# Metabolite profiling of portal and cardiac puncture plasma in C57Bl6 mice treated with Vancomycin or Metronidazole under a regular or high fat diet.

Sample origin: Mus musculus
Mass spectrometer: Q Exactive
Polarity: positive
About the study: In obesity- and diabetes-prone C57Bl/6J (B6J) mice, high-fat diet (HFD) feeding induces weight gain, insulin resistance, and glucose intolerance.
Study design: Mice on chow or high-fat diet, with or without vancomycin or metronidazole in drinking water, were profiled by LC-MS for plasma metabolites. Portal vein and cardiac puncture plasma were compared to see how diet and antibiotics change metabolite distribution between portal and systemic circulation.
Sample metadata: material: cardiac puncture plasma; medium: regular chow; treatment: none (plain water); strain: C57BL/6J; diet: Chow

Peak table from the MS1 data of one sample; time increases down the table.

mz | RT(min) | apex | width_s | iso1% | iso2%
250.163 | 1.86 | 3.2e5 | 2 | - | -
111.043 | 1.86 | 3.0e5 | 2 | - | -
300.187 | 1.86 | 2.7e5 | 1 | - | -
265.998 | 1.86 | 2.2e5 | 2 | - | -
233.137 | 1.87 | 1.9e6 | 3 | - | -
209.116 | 1.87 | 8.5e5 | 7 | - | -
378.355 | 1.87 | 4.8e5 | 3 | - | -
347.313 | 1.87 | 4.8e5 | 3 | - | -
129.054 | 1.87 | 3.6e5 | 2 | - | -
186.980 | 1.87 | 2.5e5 | 5 | - | -
285.121 | 1.87 | 2.1e5 | 7 | - | -
380.188 | 1.87 | 2.0e5 | 2 | - | -
374.140 | 1.87 | 1.3e6 | 2 | 17 | -
304.210 | 1.87 | 1.1e6 | 2 | 24 | -
429.282 | 1.87 | 3.0e5 | 2 | - | -
391.266 | 1.87 | 2.9e5 | 3 | - | -
109.064 | 1.87 | 2.8e5 | 6 | - | -
333.188 | 1.87 | 2.6e5 | 4 | - | -
75.176 | 1.87 | 2.2e5 | 1 | - | -
174.083 | 1.87 | 2.2e5 | 2 | - | -
217.142 | 1.87 | 2.1e5 | 2 | - | -
223.975 | 1.87 | 1.8e5 | 3 | - | -
137.059 | 1.88 | 1.4e6 | 3 | - | -
155.106 | 1.88 | 9.8e5 | 13 | - | -
192.137 | 1.88 | 8.3e5 | 3 | - | -
310.059 | 1.88 | 8.0e5 | 3 | - | -
237.111 | 1.88 | 7.0e5 | 3 | - | -
190.106 | 1.88 | 6.8e5 | 3 | - | -
282.028 | 1.88 | 4.8e5 | 3 | - | -
191.163 | 1.88 | 4.6e5 | 3 | - | -
228.122 | 1.88 | 4.0e5 | 6 | - | -
181.085 | 1.88 | 3.8e5 | 6 | - | -
354.334 | 1.88 | 3.3e5 | 2 | - | -
214.106 | 1.88 | 3.1e5 | 4 | - | -
519.313 | 1.88 | 2.6e5 | 3 | - | -
492.210 | 1.88 | 2.4e5 | 6 | - | -
95.049 | 1.88 | 2.2e5 | 5 | - | -
309.166 | 1.88 | 2.1e5 | 2 | - | -
212.148 | 1.88 | 2.0e5 | 3 | - | -
112.017 | 1.88 | 1.8e5 | 2 | - | -
279.017 | 1.88 | 2.2e6 | 4 | - | -
364.339 | 1.88 | 1.1e6 | 3 | 22 | -
244.153 | 1.88 | 1.0e6 | 3 | - | -
501.303 | 1.88 | 8.5e5 | 3 | 35 | -
459.256 | 1.88 | 6.0e5 | 4 | - | -
205.121 | 1.88 | 5.5e5 | 3 | - | -
333.297 | 1.88 | 5.0e5 | 2 | - | -
571.083 | 1.88 | 3.6e5 | 2 | - | -
165.090 | 1.88 | 3.6e5 | 8 | - | -
237.991 | 1.88 | 3.1e5 | 3 | - | -
219.100 | 1.88 | 3.0e5 | 1 | - | -
115.038 | 1.88 | 3.0e5 | 1 | - | -
541.295 | 1.88 | 2.7e5 | 3 | - | -
633.250 | 1.88 | 2.5e5 | 2 | - | -
389.131 | 1.88 | 2.4e5 | 3 | - | -
575.114 | 1.88 | 2.2e5 | 2 | - | -
323.083 | 1.88 | 2.2e5 | 2 | - | -
433.276 | 1.88 | 2.1e5 | 2 | - | -
197.080 | 1.88 | 2.0e5 | 1 | - | -
357.224 | 1.88 | 2.0e5 | 3 | - | -
263.126 | 1.88 | 1.9e5 | 4 | - | -
452.246 | 1.88 | 1.9e5 | 2 | - | -
247.131 | 1.88 | 1.8e5 | 2 | - | -
83.084 | 1.88 | 1.8e5 | 2 | - | -
141.054 | 1.89 | 1.7e6 | 4 | - | -
224.090 | 1.89 | 7.0e5 | 4 | - | -
71.794 | 1.89 | 4.9e5 | 2 | - | -
483.292 | 1.89 | 4.3e5 | 3 | - | -
255.120 | 1.89 | 3.4e5 | 4 | - | -
573.098 | 1.89 | 3.2e5 | 2 | - | -
359.157 | 1.89 | 2.7e5 | 3 | - | -
343.149 | 1.89 | 1.9e5 | 1 | - | -
256.116 | 1.89 | 1.3e6 | 3 | 17 | -
325.116 | 1.89 | 1.1e6 | 6 | 20 | -
350.324 | 1.89 | 7.8e5 | 3 | 26 | 84
358.145 | 1.89 | 7.1e5 | 2 | 22 | -
447.292 | 1.89 | 1.9e5 | 3 | - | -
513.264 | 1.89 | 1.8e5 | 2 | - | -
285.167 | 1.90 | 1.9e6 | 6 | 18 | 58
225.111 | 1.90 | 1.6e6 | 4 | 11 | -
113.059 | 1.90 | 1.2e6 | 4 | - | -
100.075 | 1.90 | 8.4e5 | 3 | - | -
249.204 | 1.90 | 8.4e5 | 2 | - | -
149.059 | 1.90 | 6.8e5 | 3 | - | -
487.287 | 1.90 | 3.8e5 | 3 | - | -
71.085 | 1.90 | 3.8e5 | 2 | - | -
228.231 | 1.90 | 3.7e5 | 3 | - | -
440.309 | 1.90 | 3.2e5 | 2 | - | -
180.068 | 1.90 | 2.8e5 | 2 | - | -
220.059 | 1.90 | 2.6e5 | 2 | - | -
332.240 | 1.90 | 2.3e5 | 3 | - | -
344.277 | 1.90 | 2.3e5 | 2 | - | -
158.153 | 1.90 | 1.9e6 | 2 | 10 | -
336.308 | 1.90 | 1.8e6 | 2 | 21 | -
361.173 | 1.90 | 1.4e6 | 2 | 23 | -
319.282 | 1.90 | 1.0e6 | 2 | 18 | -
267.118 | 1.90 | 6.2e5 | 2 | - | -
260.148 | 1.90 | 6.1e5 | 3 | - | -
261.204 | 1.90 | 5.5e5 | 3 | - | -
121.064 | 1.90 | 3.7e5 | 4 | - | -
536.340 | 1.90 | 3.0e5 | 2 | - | -
455.260 | 1.90 | 3.0e5 | 3 | - | -
118.085 | 1.90 | 2.4e5 | 2 | - | -
385.183 | 1.90 | 2.2e5 | 2 | - | -
232.153 | 1.90 | 1.4e6 | 2 | 17 | -
209.077 | 1.90 | 1.2e6 | 2 | - | -
393.163 | 1.90 | 5.8e5 | 2 | - | -
473.272 | 1.90 | 5.5e5 | 3 | - | -
211.095 | 1.90 | 5.0e5 | 5 | - | -
401.250 | 1.90 | 5.0e5 | 3 | - | -
413.214 | 1.90 | 4.7e5 | 2 | - | -
427.230 | 1.90 | 4.2e5 | 2 | - | -
258.205 | 1.90 | 4.2e5 | 4 | - | -
319.228 | 1.90 | 3.9e5 | 2 | - | -
295.012 | 1.90 | 3.6e5 | 3 | - | -
172.132 | 1.90 | 3.5e5 | 5 | - | -
419.261 | 1.90 | 2.8e5 | 1 | - | -
403.147 | 1.90 | 2.6e5 | 1 | - | -
70.010 | 1.90 | 2.0e5 | 2 | - | -
224.036 | 1.91 | 9.5e5 | 2 | - | -
346.166 | 1.91 | 9.2e5 | 2 | - | -
81.069 | 1.91 | 8.0e5 | 3 | - | -
125.059 | 1.91 | 7.5e5 | 2 | - | -
445.240 | 1.91 | 5.8e5 | 3 | - | -
359.203 | 1.91 | 5.1e5 | 3 | - | -
431.225 | 1.91 | 4.8e5 | 2 | - | -
127.111 | 1.91 | 4.8e5 | 2 | - | -
441.245 | 1.91 | 4.7e5 | 5 | - | -
258.168 | 1.91 | 4.7e5 | 2 | - | -
297.204 | 1.91 | 4.2e5 | 2 | - | -
210.111 | 1.91 | 4.0e5 | 2 | - | -
647.152 | 1.91 | 4.0e5 | 5 | 46 | -
97.064 | 1.91 | 3.5e5 | 2 | - | -
251.162 | 1.91 | 3.5e5 | 6 | - | -
631.271 | 1.91 | 3.0e5 | 1 | - | -
345.224 | 1.91 | 2.9e5 | 1 | - | -
491.282 | 1.91 | 2.3e5 | 3 | - | -
508.205 | 1.91 | 2.1e5 | 2 | - | -
130.060 | 1.91 | 2.0e5 | 3 | - | -
414.171 | 1.91 | 1.9e6 | 2 | 21 | -
95.085 | 1.91 | 1.9e6 | 2 | - | -
432.182 | 1.91 | 1.8e6 | 2 | 20 | -
195.101 | 1.91 | 1.5e6 | 3 | - | -
283.188 | 1.91 | 1.1e6 | 2 | 19 | -
105.069 | 1.91 | 1.0e6 | 2 | - | -
257.137 | 1.91 | 8.6e5 | 5 | - | -
118.064 | 1.91 | 8.1e5 | 6 | - | -
237.147 | 1.91 | 7.9e5 | 3 | - | -
422.381 | 1.91 | 5.7e5 | 2 | - | -
233.173 | 1.91 | 5.4e5 | 2 | - | -
247.189 | 1.91 | 5.2e5 | 2 | - | -
79.054 | 1.91 | 4.8e5 | 2 | - | -
387.235 | 1.91 | 4.4e5 | 2 | - | -
373.219 | 1.91 | 4.3e5 | 3 | - | -
299.145 | 1.91 | 3.2e5 | 2 | - | -
207.100 | 1.91 | 3.0e5 | 7 | - | -
331.172 | 1.91 | 2.8e5 | 3 | - | -
345.188 | 1.91 | 2.8e5 | 3 | - | -
330.261 | 1.91 | 2.7e5 | 1 | - | -
200.091 | 1.91 | 2.5e5 | 3 | - | -
317.157 | 1.91 | 2.0e5 | 2 | - | -
173.080 | 1.92 | 2.6e6 | 5 | - | -
408.365 | 1.92 | 7.8e5 | 2 | - | -
133.064 | 1.92 | 4.9e5 | 2 | - | -
200.200 | 1.92 | 4.6e5 | 3 | - | -
303.178 | 1.92 | 4.6e5 | 4 | - | -
226.106 | 1.92 | 4.2e5 | 4 | - | -
336.323 | 1.92 | 4.2e5 | 2 | - | -
149.095 | 1.92 | 4.1e5 | 3 | - | -
127.075 | 1.92 | 3.8e5 | 6 | - | -
152.070 | 1.92 | 3.3e5 | 5 | - | -
371.121 | 1.92 | 3.2e5 | 2 | - | -
731.521 | 1.92 | 2.9e5 | 2 | - | -
178.085 | 1.92 | 2.6e5 | 3 | - | -
197.152 | 1.92 | 2.3e5 | 2 | - | -
331.126 | 1.92 | 2.2e5 | 2 | - | -
229.106 | 1.92 | 1.8e5 | 2 | - | -
615.427 | 1.92 | 2.5e6 | 2 | 33 | 9
155.069 | 1.92 | 1.8e6 | 6 | - | -
269.173 | 1.92 | 1.5e6 | 9 | 19 | -
234.132 | 1.92 | 1.3e6 | 2 | - | -
177.090 | 1.92 | 1.0e6 | 3 | - | -
294.189 | 1.92 | 1.0e6 | 2 | - | -
183.101 | 1.92 | 9.9e5 | 9 | - | -
394.350 | 1.92 | 9.8e5 | 2 | 17 | -
248.147 | 1.92 | 9.8e5 | 3 | - | -
313.160 | 1.92 | 9.4e5 | 3 | - | -
166.085 | 1.92 | 7.0e5 | 3 | - | -
167.069 | 1.92 | 6.8e5 | 6 | - | -
253.118 | 1.92 | 5.3e5 | 2 | - | -
347.158 | 1.92 | 5.0e5 | 3 | - | -
708.445 | 1.92 | 5.0e5 | 2 | 55 | -
191.106 | 1.92 | 4.9e5 | 3 | - | -
669.457 | 1.92 | 4.7e5 | 2 | - | -
738.527 | 1.92 | 4.3e5 | 2 | - | -
540.231 | 1.92 | 3.8e5 | 3 | - | -
391.147 | 1.92 | 3.6e5 | 2 | - | -
363.307 | 1.92 | 3.5e5 | 2 | - | -
645.287 | 1.92 | 3.1e5 | 2 | - | -
673.280 | 1.92 | 3.1e5 | 4 | - | -
181.121 | 1.92 | 2.9e5 | 3 | - | -
494.225 | 1.92 | 2.7e5 | 2 | - | -
613.260 | 1.92 | 2.7e5 | 2 | - | -
627.239 | 1.92 | 2.4e5 | 1 | - | -
101.059 | 1.92 | 2.1e5 | 6 | - | -
480.275 | 1.93 | 2.5e6 | 2 | 29 | -
402.085 | 1.93 | 1.7e6 | 2 | 15 | -
76.272 | 1.93 | 1.6e6 | 2 | - | -
226.179 | 1.93 | 1.5e6 | 2 | 14 | -
243.121 | 1.93 | 1.5e6 | 5 | 15 | -
289.162 | 1.93 | 1.3e6 | 2 | 16 | -
380.334 | 1.93 | 1.3e6 | 2 | 20 | -
263.147 | 1.93 | 1.1e6 | 3 | 15 | 27
389.151 | 1.93 | 1.0e6 | 2 | - | -
755.553 | 1.93 | 9.2e5 | 2 | 64 | -
139.075 | 1.93 | 8.1e5 | 4 | - | -
211.168 | 1.93 | 7.8e5 | 2 | - | -
256.225 | 1.93 | 7.5e5 | 2 | - | -
559.170 | 1.93 | 7.1e5 | 2 | 31 | -
357.276 | 1.93 | 6.8e5 | 2 | 27 | -
438.376 | 1.93 | 6.4e5 | 2 | - | -
389.266 | 1.93 | 6.4e5 | 3 | 29 | -
198.075 | 1.93 | 6.0e5 | 2 | - | -
280.173 | 1.93 | 5.8e5 | 2 | - | -
784.658 | 1.93 | 5.7e5 | 2 | 48 | -
700.566 | 1.93 | 5.0e5 | 2 | 52 | -
76.384 | 1.93 | 4.8e5 | 2 | - | -
377.168 | 1.93 | 4.6e5 | 2 | - | -
219.121 | 1.93 | 4.6e5 | 4 | - | -
370.059 | 1.93 | 4.5e5 | 2 | - | -
452.391 | 1.93 | 4.2e5 | 2 | - | -
386.140 | 1.93 | 3.9e5 | 3 | - | -
359.121 | 1.93 | 3.9e5 | 2 | - | -
212.091 | 1.93 | 3.8e5 | 3 | - | -
306.188 | 1.93 | 3.7e5 | 2 | - | -
215.163 | 1.93 | 3.5e5 | 3 | - | -
345.142 | 1.93 | 3.2e5 | 3 | - | -
335.219 | 1.93 | 3.0e5 | 2 | - | -
734.571 | 1.93 | 2.9e5 | 2 | - | -
300.287 | 1.93 | 2.9e5 | 2 | - | -
344.093 | 1.93 | 2.9e5 | 2 | - | -
466.407 | 1.93 | 2.9e5 | 2 | - | -
256.189 | 1.93 | 2.8e5 | 2 | - | -
198.111 | 1.93 | 2.4e5 | 2 | - | -
112.075 | 1.93 | 2.1e5 | 2 | - | -
111.080 | 1.93 | 2.0e5 | 2 | - | -
391.339 | 1.93 | 1.8e5 | 2 | - | -
244.189 | 1.93 | 1.6e6 | 2 | 23 | -
407.276 | 1.93 | 1.4e6 | 2 | 25 | -
76.271 | 1.93 | 9.0e5 | 2 | - | -
424.360 | 1.93 | 6.6e5 | 2 | 28 | -
342.064 | 1.93 | 6.5e5 | 2 | - | -
302.230 | 1.93 | 5.8e5 | 2 | - | -
410.323 | 1.93 | 4.4e5 | 2 | - | -
154.085 | 1.93 | 3.9e5 | 3 | - | -
205.106 | 1.93 | 3.9e5 | 1 | - | -
363.152 | 1.93 | 3.8e5 | 2 | - | -
86.096 | 1.93 | 3.3e5 | 2 | - | -
261.131 | 1.93 | 3.3e5 | 4 | - | -
175.147 | 1.93 | 3.2e5 | 2 | - | -
462.264 | 1.93 | 3.2e5 | 2 | - | -
353.245 | 1.93 | 3.2e5 | 2 | - | -
782.643 | 1.93 | 3.1e5 | 2 | - | -
482.402 | 1.93 | 3.1e5 | 1 | - | -
326.303 | 1.93 | 3.0e5 | 2 | - | -
223.987 | 1.93 | 2.8e5 | 17 | - | -
265.080 | 1.93 | 2.7e5 | 3 | - | -
468.386 | 1.93 | 2.5e5 | 2 | - | -
371.255 | 1.93 | 2.4e5 | 2 | - | -
183.077 | 1.93 | 2.2e5 | 2 | - | -
183.137 | 1.93 | 2.1e5 | 3 | - | -
397.380 | 1.93 | 1.9e5 | 2 | - | -
405.126 | 1.93 | 1.9e5 | 2 | - | -
249.132 | 1.93 | 1.8e5 | 2 | - | -
102.709 | 1.93 | 1.8e5 | 1 | - | -
685.124 | 1.93 | 1.8e5 | 4 | - | -
344.150 | 1.93 | 1.8e5 | 3 | - | -
160.106 | 1.93 | 1.7e5 | 7 | - | -
221.152 | 1.93 | 1.7e5 | 2 | - | -
181.025 | 1.94 | 2.2e6 | 3 | 5 | -
198.051 | 1.94 | 1.6e6 | 2 | - | -
361.136 | 1.94 | 1.4e6 | 2 | 20 | -
424.303 | 1.94 | 1.3e6 | 2 | 33 | -
426.318 | 1.94 | 1.2e6 | 2 | 27 | -
668.453 | 1.94 | 9.0e5 | 2 | - | -
373.271 | 1.94 | 8.0e5 | 3 | 26 | -
193.158 | 1.94 | 6.8e5 | 2 | - | -
391.281 | 1.94 | 6.4e5 | 3 | - | -
173.116 | 1.94 | 6.0e5 | 6 | - | -
287.194 | 1.94 | 5.0e5 | 2 | - | -
244.225 | 1.94 | 3.1e5 | 2 | - | -
235.152 | 1.94 | 2.8e5 | 2 | - | -
458.345 | 1.94 | 2.8e5 | 2 | - | -
76.382 | 1.94 | 2.5e5 | 2 | - | -
511.346 | 1.94 | 2.5e5 | 2 | - | -
739.530 | 1.94 | 2.4e5 | 1 | - | -
346.145 | 1.94 | 2.3e5 | 3 | - | -
328.318 | 1.94 | 2.3e5 | 2 | - | -
502.371 | 1.94 | 2.0e5 | 2 | - | -
223.168 | 1.94 | 2.0e5 | 3 | - | -
179.142 | 1.94 | 1.9e5 | 3 | - | -
163.132 | 1.94 | 1.7e6 | 4 | - | -
246.058 | 1.94 | 1.3e6 | 2 | 17 | -
258.058 | 1.94 | 7.8e5 | 2 | - | -
347.219 | 1.94 | 7.0e5 | 2 | 23 | -
167.106 | 1.94 | 6.1e5 | 6 | - | -
242.210 | 1.94 | 6.1e5 | 3 | - | -
172.169 | 1.94 | 5.5e5 | 2 | - | -
232.042 | 1.94 | 4.6e5 | 2 | - | -
216.195 | 1.94 | 3.2e5 | 3 | - | -
274.199 | 1.94 | 3.1e5 | 5 | - | -
184.132 | 1.94 | 2.8e5 | 2 | - | -
224.184 | 1.94 | 2.8e5 | 5 | - | -
216.158 | 1.94 | 2.7e5 | 3 | - | -
132.101 | 1.94 | 2.7e5 | 3 | - | -
230.173 | 1.94 | 2.5e5 | 2 | - | -
285.130 | 1.94 | 2.2e5 | 3 | - | -
84.080 | 1.94 | 2.1e5 | 2 | - | -
169.121 | 1.94 | 1.9e5 | 1 | - | -
230.046 | 1.94 | 1.7e5 | 3 | - | -
83.060 | 1.94 | 9.2e5 | 4 | - | -
71.085 | 1.94 | 7.7e5 | 2 | - | -
288.215 | 1.94 | 5.0e5 | 2 | - | -
111.020 | 1.94 | 4.9e5 | 4 | - | -
279.230 | 1.94 | 4.0e5 | 3 | - | -
115.075 | 1.94 | 2.6e5 | 3 | - | -
198.148 | 1.94 | 2.4e5 | 2 | - | -
112.017 | 1.94 | 2.3e5 | 1 | - | -
242.173 | 1.94 | 2.3e5 | 3 | - | -
190.143 | 1.94 | 2.2e5 | 3 | - | -
247.053 | 1.94 | 1.9e5 | 3 | - | -
207.158 | 1.95 | 2.0e6 | 5 | 12 | -
131.533 | 1.95 | 5.3e5 | 3 | - | -
355.260 | 1.95 | 3.1e5 | 3 | - | -
728.163 | 1.95 | 1.9e5 | 3 | - | -
683.127 | 1.96 | 5.0e5 | 5 | - | -
332.328 | 1.96 | 3.3e5 | 5 | - | -
344.225 | 1.96 | 3.1e5 | 13 | - | -
131.106 | 1.96 | 3.0e5 | 4 | - | -
304.297 | 1.96 | 5.3e5 | 5 | - | -
269.184 | 1.96 | 3.4e5 | 6 | - | -
684.118 | 1.96 | 3.1e5 | 3 | - | -
133.085 | 1.96 | 2.0e5 | 12 | - | -
73.064 | 1.96 | 2.0e5 | 5 | - | -
158.026 | 1.97 | 1.4e6 | 5 | - | -
682.121 | 1.97 | 6.8e5 | 3 | - | -
286.210 | 1.97 | 5.5e5 | 5 | 15 | -
262.178 | 1.97 | 3.5e5 | 6 | - | -
87.080 | 1.97 | 2.8e5 | 4 | - | -
170.117 | 1.97 | 2.0e5 | 5 | - | -
646.144 | 1.97 | 1.9e5 | 2 | - | -
130.158 | 1.97 | 1.9e5 | 6 | - | -
240.151 | 1.97 | 1.9e5 | 11 | - | -
140.999 | 1.98 | 4.2e5 | 9 | - | -
283.173 | 1.98 | 3.7e5 | 11 | - | -
182.019 | 1.98 | 2.8e5 | 4 | - | -
130.049 | 1.98 | 2.6e5 | 5 | - | -
300.199 | 1.98 | 6.0e5 | 17 | - | -
140.106 | 1.98 | 4.4e5 | 11 | - | -
206.065 | 1.98 | 2.9e5 | 4 | - | -
105.090 | 1.98 | 2.5e5 | 4 | - | -
189.063 | 1.98 | 1.9e5 | 5 | - | -
274.076 | 1.99 | 1.5e6 | 8 | 7 | -
244.062 | 1.99 | 9.7e5 | 5 | 13 | -
232.068 | 1.99 | 5.3e5 | 5 | - | -
174.050 | 1.99 | 4.8e5 | 11 | - | -
145.060 | 1.99 | 3.1e5 | 4 | - | -
250.054 | 1.99 | 2.5e5 | 4 | - | -
461.855 | 1.99 | 1.9e5 | 3 | - | -
196.125 | 2.00 | 2.9e5 | 19 | - | -
177.042 | 2.00 | 3.6e5 | 9 | - | -
287.042 | 2.00 | 2.9e5 | 7 | - | -
442.057 | 2.00 | 2.8e5 | 8 | - | -
552.057 | 2.00 | 1.8e5 | 2 | 58 | -
446.051 | 2.01 | 9.2e5 | 7 | - | -
393.047 | 2.01 | 3.0e5 | 8 | - | -
395.045 | 2.01 | 1.9e5 | 8 | - | -
713.061 | 2.01 | 1.5e6 | 9 | 8 | 75
709.066 | 2.01 | 6.4e5 | 9 | - | -
499.054 | 2.01 | 6.0e5 | 9 | - | -
285.045 | 2.01 | 4.9e5 | 7 | - | -
497.057 | 2.01 | 4.3e5 | 8 | - | -
179.039 | 2.01 | 4.1e5 | 8 | - | -
391.050 | 2.01 | 3.6e5 | 7 | - | -
283.048 | 2.01 | 3.0e5 | 7 | - | -
503.048 | 2.01 | 2.2e5 | 8 | - | -
495.060 | 2.01 | 1.8e5 | 6 | - | -
338.047 | 2.02 | 1.5e6 | 9 | - | -
711.063 | 2.02 | 1.3e6 | 8 | - | -
340.045 | 2.02 | 1.1e6 | 8 | - | -
444.054 | 2.02 | 7.2e5 | 11 | - | -
717.055 | 2.02 | 6.7e5 | 8 | - | -
336.050 | 2.02 | 6.6e5 | 10 | - | -
448.048 | 2.02 | 5.8e5 | 10 | - | -
342.042 | 2.02 | 4.4e5 | 9 | - | -
501.051 | 2.02 | 4.2e5 | 9 | - | -
719.052 | 2.02 | 3.0e5 | 7 | - | -
276.128 | 2.02 | 1.8e5 | 9 | - | -
74.096 | 2.02 | 2.3e6 | 5 | - | -
256.174 | 2.02 | 5.3e5 | 19 | - | -
